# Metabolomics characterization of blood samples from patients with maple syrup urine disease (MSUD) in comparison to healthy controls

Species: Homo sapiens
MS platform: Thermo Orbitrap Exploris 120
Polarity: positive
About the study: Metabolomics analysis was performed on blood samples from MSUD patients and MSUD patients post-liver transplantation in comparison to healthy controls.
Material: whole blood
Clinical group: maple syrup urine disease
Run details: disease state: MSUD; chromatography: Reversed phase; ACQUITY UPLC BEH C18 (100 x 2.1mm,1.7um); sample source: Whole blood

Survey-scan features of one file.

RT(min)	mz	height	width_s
1.74	363.2162	2.0e5	3
1.74	297.1334	1.7e5	6
1.74	308.2071	1.7e5	4
1.74	221.1173	1.6e5	6
1.74	331.2091	1.6e5	3
1.74	358.1861	1.6e5	6
1.74	390.2850	1.6e5	12
1.74	274.2013	1.4e5	9
1.74	349.2583	1.3e5	1
1.74	279.1593	1.2e5	5
1.75	440.3371	1.1e6	3
1.75	100.5102	5.6e5	12
1.75	302.1962	5.3e5	6
1.75	933.0005	4.5e5	3
1.75	110.5219	3.8e5	2
1.75	313.1644	2.4e5	8
1.75	269.1748	2.1e5	12
1.75	290.1962	1.9e5	6
1.75	331.1288	1.8e5	5
1.75	494.1924	1.7e5	4
1.75	356.2068	1.5e5	9
1.75	293.1745	1.4e5	8
1.75	399.2005	1.3e5	5
1.75	441.2101	9.6e4	3
1.75	274.2741	8.6e5	3
1.75	216.1958	4.1e5	3
1.75	283.1541	3.7e5	8
1.75	552.3299	3.4e5	4
1.75	255.1128	3.4e5	7
1.75	207.1591	2.3e5	4
1.75	439.2305	2.2e5	8
1.75	200.1645	2.0e5	3
1.75	295.1537	1.9e5	6
1.75	437.2146	1.9e5	8
1.75	304.2118	1.8e5	6
1.75	183.1379	1.6e5	11
1.75	323.1852	1.5e5	10
1.75	207.1240	1.3e5	4
1.75	207.1380	1.3e5	10
1.75	438.3214	3.5e5	4
1.75	332.2067	3.3e5	7
1.75	330.1911	2.9e5	7
1.75	285.1697	2.8e5	8
1.75	320.2067	2.3e5	7
1.75	351.2162	2.3e5	11
1.75	196.0968	2.3e5	4
1.75	381.1888	2.3e5	9
1.75	342.2638	2.2e5	3
1.75	418.2435	1.9e5	9
1.75	423.1991	1.8e5	8
1.75	402.2122	1.7e5	7
1.75	416.2278	1.6e5	9
1.75	393.1882	1.6e5	8
1.75	335.1462	1.5e5	5
1.75	421.1831	1.5e5	7
1.75	368.2794	1.4e5	2
1.75	328.1755	1.4e5	5
1.75	426.2484	1.3e5	6
1.75	371.2063	1.2e5	4
1.75	407.1674	1.2e5	4
1.75	417.2239	1.1e5	2
1.75	368.2129	1.1e5	2
1.76	318.1911	3.5e5	9
1.76	932.9423	3.3e5	1
1.76	348.2380	2.5e5	7
1.76	393.2251	2.3e5	9
1.76	341.1959	2.1e5	10
1.76	466.3164	1.9e5	3
1.76	309.1695	1.9e5	9
1.76	386.2173	1.9e5	8
1.76	183.0781	1.8e5	3
1.76	407.2038	1.8e5	9
1.76	229.1439	1.7e5	6
1.76	768.2222	1.7e5	2
1.76	434.2748	1.5e5	11
1.76	432.2226	1.4e5	4
1.76	288.2897	1.3e5	2
1.76	479.2251	1.2e5	6
1.76	551.2818	1.1e5	3
1.76	377.1568	1.0e5	2
1.76	400.1965	8.8e4	2
1.76	657.2039	3.1e5	3
1.76	300.1805	2.3e5	8
1.76	237.1486	2.3e5	13
1.76	372.2017	2.1e5	8
1.76	932.8833	2.1e5	2
1.76	451.1938	1.5e5	4
1.76	524.2027	1.2e5	2
1.76	356.2796	1.1e5	2
1.76	116.0708	1.0e5	2
1.77	226.1802	1.1e6	4
1.77	244.1907	1.1e6	4
1.77	68.4645	5.9e5	3
1.77	344.2795	4.4e5	3
1.77	347.1601	3.8e5	4
1.77	330.2275	3.4e5	9
1.77	684.1644	3.3e5	2
1.77	402.2486	3.1e5	9
1.77	297.1698	2.6e5	9
1.77	266.1726	2.5e5	3
